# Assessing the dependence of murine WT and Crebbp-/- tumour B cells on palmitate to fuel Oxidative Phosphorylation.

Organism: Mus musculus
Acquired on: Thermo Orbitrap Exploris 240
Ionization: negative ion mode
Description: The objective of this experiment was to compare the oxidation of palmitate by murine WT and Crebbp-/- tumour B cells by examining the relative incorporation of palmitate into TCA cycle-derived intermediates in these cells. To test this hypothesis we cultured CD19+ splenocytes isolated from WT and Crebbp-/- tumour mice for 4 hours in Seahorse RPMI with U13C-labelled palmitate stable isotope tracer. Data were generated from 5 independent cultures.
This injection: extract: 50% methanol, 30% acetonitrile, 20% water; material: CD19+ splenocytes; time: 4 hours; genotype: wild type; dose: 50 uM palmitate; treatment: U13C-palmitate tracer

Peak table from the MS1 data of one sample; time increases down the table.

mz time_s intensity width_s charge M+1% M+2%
312.891 652 2.0e5 39 - - -
390.868 652 3.4e4 46 - - -
196.929 654 7.2e4 194 - - -
386.035 654 4.2e4 88 - - -
312.972 655 7.2e4 38 - - -
139.007 656 4.0e5 86 - - -
260.892 656 7.8e4 122 - - -
152.927 656 5.0e4 178 - - -
408.879 656 3.7e4 47 - - -
252.924 658 4.5e5 41 - - -
116.983 658 1.0e5 33 - - -
348.912 658 8.1e4 38 - - -
294.880 658 3.9e4 38 - - -
192.911 659 2.4e5 4 - - -
117.929 659 2.0e5 4 - - -
273.883 659 1.9e5 4 - - -
350.860 659 1.6e5 4 - - -
196.903 659 9.5e4 4 - - -
114.934 659 8.9e4 9 - - -
234.914 661 3.2e5 40 - - -
330.902 661 1.8e5 54 - - -
165.058 661 9.3e4 42 - - -
227.092 661 4.8e4 304 - - -
205.035 661 4.2e4 23 - - -
422.087 661 3.5e4 7 - - -
74.025 662 1.6e5 4 - - -
449.998 662 8.4e4 86 - - -
313.004 662 5.4e4 77 - - -
390.949 662 4.3e4 38 - - -
235.913 666 3.7e4 55 - - -
248.023 666 3.3e4 13 - - -
286.013 667 2.3e5 213 - - -
253.924 667 5.0e4 34 - - -
461.160 667 4.2e4 103 - - -
426.889 667 3.6e4 56 - - -
254.103 668 3.3e4 263 - - -
136.950 669 6.6e4 208 - - -
240.871 670 4.4e4 20 - - -
117.929 671 4.9e5 4 - - -
192.911 671 2.3e5 4 - - -
114.934 671 2.1e5 4 - - -
273.883 671 1.4e5 5 - - -
350.860 671 1.3e5 5 - - -
196.903 671 1.0e5 4 - - -
196.910 671 6.4e4 10 - - -
143.916 671 4.7e4 6 - - -
78.959 673 4.5e5 42 - - -
165.058 673 8.5e4 11 1 21 -
579.027 674 1.5e5 9 1 21 -
147.030 674 1.2e5 157 - - -
173.009 674 4.9e4 11 - - -
74.025 675 1.6e5 19 - - -
185.112 676 3.7e4 379 - - -
191.020 677 6.5e5 64 - - -
195.033 677 7.0e4 45 - - -
243.087 677 4.1e4 153 - - -
158.944 678 1.3e5 203 - - -
194.030 678 1.0e5 40 - - -
140.072 678 6.3e4 145 - - -
541.127 678 4.0e4 119 - - -
193.026 679 1.9e5 40 - - -
192.023 680 1.2e5 40 - - -
196.036 680 3.2e4 35 - - -
117.929 682 3.6e5 4 - - -
114.934 682 1.5e5 4 - - -
118.927 682 8.4e4 12 - - -
307.995 685 1.0e5 253 - - -
482.961 685 4.8e4 79 - - -
471.980 685 3.5e4 112 - - -
165.058 686 8.4e4 22 - - -
272.883 687 6.1e5 5 - - -
117.929 687 2.6e5 4 - - -
114.934 687 1.4e5 5 - - -
273.883 687 1.2e5 5 - - -
350.860 687 9.1e4 5 - - -
74.025 689 1.7e5 12 - - -
192.920 695 8.4e4 210 - - -
198.954 695 4.2e4 103 - - -
411.090 697 4.1e4 72 - - -
278.890 698 4.2e4 121 - - -
74.025 699 1.6e5 15 - - -
216.934 699 4.6e4 99 - - -
370.019 703 3.2e4 176 - - -
81.046 704 6.3e5 10 - - -
236.921 704 3.6e4 193 - - -
165.058 707 8.3e4 6 - - -
235.954 707 6.8e4 29 - - -
313.931 710 3.5e4 33 - - -
117.929 712 4.5e5 4 - - -
114.934 712 1.7e5 4 - - -
118.927 712 9.9e4 5 - - -
192.911 713 3.1e5 4 - - -
273.883 713 1.8e5 4 - - -
74.025 713 1.6e5 5 - - -
196.903 713 1.3e5 4 - - -
350.860 713 1.0e5 4 - - -
196.904 713 9.5e4 4 - - -
78.959 713 3.0e5 95 - - -
330.039 715 3.4e4 167 - - -
74.025 717 1.6e5 5 - - -
176.942 717 1.2e5 233 - - -
272.883 719 6.4e5 4 - - -
114.934 719 3.7e5 4 - - -
273.883 719 1.3e5 4 - - -
118.918 719 1.2e5 4 - - -
232.925 719 1.0e5 140 - - -
196.903 719 1.0e5 4 - - -
194.940 719 3.7e4 91 - - -
215.092 721 3.9e4 171 - - -
330.027 723 3.9e4 115 - - -
172.958 724 5.5e5 56 - - -
165.058 726 9.9e4 10 - - -
114.934 731 9.2e4 7 - - -
273.883 731 8.6e4 9 - - -
196.903 731 8.5e4 10 - - -
164.035 737 4.0e4 249 - - -
165.058 738 7.6e4 13 - - -
112.937 738 5.2e4 15 - - -
386.182 741 3.4e4 238 - - -
170.082 742 3.8e4 320 - - -
165.058 742 7.6e4 8 - - -
196.976 743 8.5e4 8 - - -
74.025 746 1.5e5 14 - - -
117.929 748 4.1e5 7 - - -
123.946 748 3.2e5 6 - - -
114.934 748 1.8e5 8 - - -
118.927 748 1.0e5 9 - - -
91.022 750 5.3e5 187 - - -
272.883 751 6.0e5 4 - - -
192.911 751 2.6e5 4 - - -
273.883 751 1.1e5 7 - - -
196.903 751 1.1e5 6 - - -
138.020 752 3.2e4 162 - - -
74.025 753 1.5e5 10 - - -
315.045 753 4.0e4 11 - - -
131.083 754 9.9e4 12 - - -
165.058 754 8.1e4 12 - - -
362.148 754 4.8e4 13 - - -
178.060 754 3.6e4 15 - - -
195.086 755 1.5e5 13 - - -
293.063 755 9.6e4 9 - - -
384.192 755 7.9e4 13 - - -
271.081 755 6.9e4 9 - - -
235.079 755 5.7e4 13 - - -
174.955 756 5.4e4 163 - - -
213.084 756 3.4e4 11 - - -
272.883 757 2.7e5 5 - - -
343.063 761 4.5e4 85 - - -
226.108 761 4.1e4 312 - - -
173.958 762 8.4e4 162 - - -
118.051 764 4.3e4 258 - - -
81.046 765 5.6e5 8 - - -
96.977 767 8.8e4 283 - - -
74.025 768 1.3e5 4 - - -
272.883 770 4.5e5 4 - - -
117.929 770 2.5e5 4 - - -
192.911 770 2.4e5 4 - - -
114.934 770 1.3e5 4 - - -
273.883 770 9.0e4 6 - - -
196.903 770 8.9e4 5 - - -
165.058 770 8.0e4 10 - - -
118.927 770 7.0e4 7 - - -
196.895 770 5.6e4 4 - - -
83.025 770 3.8e4 17 - - -
316.888 770 3.5e4 13 - - -
273.883 777 6.4e4 4 - - -
165.058 778 7.7e4 7 - - -
154.947 779 1.4e5 169 - - -
117.929 780 3.4e5 4 - - -
114.934 780 1.6e5 4 - - -
118.927 780 9.0e4 6 - - -
118.918 780 6.7e4 4 - - -
162.960 780 6.6e4 92 - - -
165.058 782 7.2e4 5 - - -
76.988 782 4.1e4 10 - - -
74.025 783 1.5e5 17 - - -
377.142 784 7.4e4 223 - - -
162.960 784 7.1e4 14 - - -
234.926 784 4.1e4 127 - - -
258.891 786 4.0e4 191 - - -
195.906 787 5.0e5 4 - - -
117.929 787 4.2e5 4 - - -
272.883 787 3.1e5 4 - - -
114.934 787 1.8e5 4 - - -
192.911 787 1.6e5 4 - - -
273.883 787 6.3e4 6 - - -
143.916 787 4.2e4 7 - - -
165.058 788 7.6e4 7 - - -
147.030 788 6.2e4 96 - - -
117.929 791 4.7e5 4 - - -
114.934 791 2.1e5 4 - - -
118.927 791 1.2e5 9 - - -
118.918 791 1.2e5 4 - - -
74.994 794 1.3e5 266 - - -
293.176 795 5.1e4 180 - - -
408.891 795 3.3e4 106 - - -
91.022 801 4.6e5 8 - - -
165.058 802 8.6e4 11 - - -
206.047 803 2.2e5 244 - - -
406.902 804 8.3e4 103 - - -
272.883 808 4.7e5 5 - - -
192.911 808 2.4e5 5 - - -
74.025 808 1.5e5 26 - - -
196.903 808 1.1e5 7 - - -
273.883 808 8.3e4 7 - - -
117.929 809 2.6e5 6 - - -
123.946 809 2.0e5 5 - - -
114.934 809 1.1e5 6 - - -
105.936 809 8.4e4 9 - - -
118.927 809 7.2e4 6 - - -
350.860 809 5.5e4 8 - - -
196.905 809 5.2e4 6 - - -
143.916 809 3.2e4 9 - - -
268.071 815 7.8e4 214 - - -
90.971 819 1.9e5 278 - - -
264.037 819 4.0e4 171 - - -
195.906 821 3.4e5 4 - - -
74.025 823 1.6e5 9 - - -
272.883 824 3.6e5 4 - - -
117.929 824 2.4e5 4 - - -
192.911 824 1.9e5 4 - - -
114.934 824 9.8e4 4 - - -
239.140 829 2.0e5 303 - - -
240.022 829 3.6e4 176 - - -
250.948 834 1.7e5 117 - - -
74.025 834 1.7e5 9 - - -
355.098 834 4.3e4 189 - - -
91.022 835 5.2e5 47 - - -
195.906 837 4.4e5 4 - - -
272.883 837 3.5e5 3 - - -
117.929 837 2.6e5 4 - - -
580.258 837 2.0e5 290 - - -
192.911 837 1.4e5 4 - - -
114.934 837 1.2e5 4 - - -
328.925 839 1.3e5 109 - - -
74.025 840 1.4e5 22 - - -
165.058 841 7.7e4 36 - - -
305.994 842 4.2e4 171 - - -
117.929 843 2.0e5 4 - - -
114.934 843 8.8e4 5 - - -
162.960 844 9.4e4 4 - - -
162.960 848 9.6e4 4 - - -
444.199 850 4.2e4 185 - - -
581.262 854 5.4e4 228 - - -
165.058 855 7.8e4 12 - - -
91.022 856 4.5e5 6 - - -
73.030 857 4.5e5 40 - - -
172.970 857 1.1e5 120 - - -
117.929 859 2.9e5 5 - - -
114.934 859 1.4e5 5 - - -
195.906 861 2.6e5 6 - - -
272.883 861 1.3e5 5 - - -
192.911 861 9.1e4 9 - - -
261.132 862 4.4e4 201 - - -
602.241 863 3.6e4 187 - - -
156.943 866 8.5e4 149 - - -
165.058 866 7.7e4 11 - - -
154.960 866 4.2e4 107 - - -
162.960 867 1.4e5 17 - - -
74.025 868 1.4e5 25 - - -
314.886 868 5.8e4 79 - - -
250.037 869 8.5e4 236 - - -
195.906 870 2.5e5 4 - - -
117.929 870 2.1e5 4 - - -
272.883 870 1.4e5 4 - - -
114.934 870 9.8e4 6 - - -
192.911 870 9.2e4 4 - - -
254.919 873 1.1e5 104 - - -
140.966 873 5.5e4 140 - - -
94.993 874 3.2e5 132 - - -
354.878 874 4.3e4 55 - - -
91.022 878 4.7e5 23 - - -
282.907 878 3.5e4 28 - - -
194.952 879 9.4e4 60 - - -
376.860 881 3.3e4 45 - - -
165.058 882 7.5e4 12 - - -
347.987 882 4.7e4 58 - - -
169.098 886 2.8e5 247 - - -
234.945 886 6.5e4 28 - - -
413.959 886 3.3e4 28 - - -
180.958 887 1.4e5 61 - - -
272.019 887 1.1e5 61 - - -
196.936 888 3.3e4 35 - - -
222.915 889 1.1e5 56 - - -
294.911 890 5.0e4 51 - - -
74.025 891 1.5e5 12 - - -
262.907 892 1.0e5 28 - - -
290.029 892 8.5e4 62 - - -
312.011 893 2.4e5 24 1 8 -
224.916 893 2.1e5 27 - - -
246.930 893 1.4e5 25 - - -
244.906 893 9.2e4 19 - - -
286.922 893 7.7e4 18 - - -
204.913 893 6.0e4 32 - - -
316.894 893 3.6e4 18 - - -
523.940 893 3.2e4 11 - - -
264.908 894 1.6e5 18 - - -
377.983 894 1.6e5 18 - - -
417.975 894 1.2e5 15 - - -
310.878 894 8.3e4 16 - - -
300.917 894 4.2e4 19 - - -
198.937 894 3.6e4 21 - - -
195.906 895 1.6e5 4 - - -
117.929 895 1.6e5 4 - - -
304.901 895 9.1e4 15 - - -
352.894 895 8.8e4 15 - - -
328.879 896 9.8e4 17 - - -
394.851 896 7.0e4 13 - - -
418.866 896 6.8e4 12 - - -
611.956 896 6.5e4 11 - - -
434.843 896 5.6e4 11 - - -
456.834 896 5.5e4 9 - - -
312.902 896 5.3e4 19 - - -
527.973 896 4.5e4 12 - - -
370.872 897 1.7e5 11 - - -
303.903 897 1.3e5 9 - - -
291.895 897 1.2e5 8 - - -
372.893 897 1.0e5 9 - - -
330.880 897 8.6e4 17 - - -
416.842 897 8.3e4 10 - - -
350.870 897 7.8e4 12 - - -
483.947 897 7.6e4 13 - - -
250.920 897 6.6e4 10 - - -
458.826 897 6.2e4 8 - - -
283.906 897 6.1e4 7 - - -
589.911 897 5.6e4 12 - - -
500.815 897 4.8e4 10 - - -
258.909 897 3.8e4 8 - - -
458.858 897 3.6e4 6 - - -
540.820 897 3.4e4 7 - - -
346.888 897 3.3e4 7 - - -
312.886 897 3.2e4 7 - - -
436.844 898 1.5e5 10 - - -
344.877 898 1.2e5 8 - - -
450.841 898 8.6e4 8 - - -
397.859 898 8.3e4 7 - - -
120.972 898 7.7e4 29 - - -
438.865 898 6.1e4 8 - - -
375.869 898 5.8e4 7 - - -
478.858 898 5.5e4 9 - - -
373.885 898 5.0e4 8 - - -
522.806 898 4.4e4 7 - - -
412.886 898 4.3e4 8 - - -
331.894 898 3.6e4 10 - - -
628.770 898 3.4e4 7 - - -
385.864 898 3.2e4 4 - - -
376.865 899 1.8e5 7 - - -
336.889 899 1.3e5 8 - - -
356.885 899 1.3e5 8 - - -
389.870 899 1.2e5 8 - - -
495.834 899 1.1e5 7 - - -
449.843 899 1.0e5 10 - - -
399.870 899 9.4e4 5 - - -
417.854 899 9.3e4 6 - - -
670.755 899 9.0e4 7 - - -
515.831 899 8.9e4 7 - - -
311.891 899 8.8e4 10 - - -
408.855 899 8.7e4 7 - - -
452.852 899 8.6e4 7 - - -
442.853 899 8.2e4 8 - - -
523.819 899 8.2e4 7 - - -
564.791 899 7.7e4 9 - - -
568.813 899 7.4e4 10 - - -
429.847 899 7.2e4 7 - - -
419.867 899 6.2e4 7 - - -
556.806 899 5.9e4 7 - - -
355.872 899 5.7e4 7 - - -
485.838 899 5.4e4 8 - - -
735.749 899 5.0e4 8 - - -
788.735 899 4.2e4 4 - - -
629.904 899 4.1e4 7 - - -
542.809 899 4.0e4 6 - - -
840.699 899 4.0e4 6 - - -
210.080 899 3.9e4 8 - - -
562.798 899 3.5e4 6 - - -
470.837 899 3.5e4 7 - - -
364.880 899 3.3e4 6 - - -
74.025 900 1.7e5 37 - - -
396.861 900 1.3e5 10 - - -
409.867 900 1.2e5 8 - - -
588.794 900 1.1e5 8 - - -
462.849 900 9.7e4 7 - - -
548.817 900 9.7e4 7 - - -
609.788 900 8.3e4 6 - - -
323.883 900 8.2e4 10 - - -
538.820 900 7.9e4 7 - - -
386.880 900 7.4e4 6 - - -
115.004 900 7.3e4 16 - - -
503.823 900 7.2e4 7 - - -
630.784 900 7.1e4 8 - - -
558.817 900 7.0e4 10 - - -
662.771 900 6.6e4 6 - - -
661.771 900 6.2e4 9 - - -
620.784 900 6.2e4 8 - - -
366.884 900 5.3e4 11 - - -
576.802 900 5.1e4 6 - - -
611.799 900 4.7e4 6 - - -
476.837 900 4.0e4 8 - - -
682.768 900 3.7e4 6 - - -
648.772 900 3.7e4 4 - - -
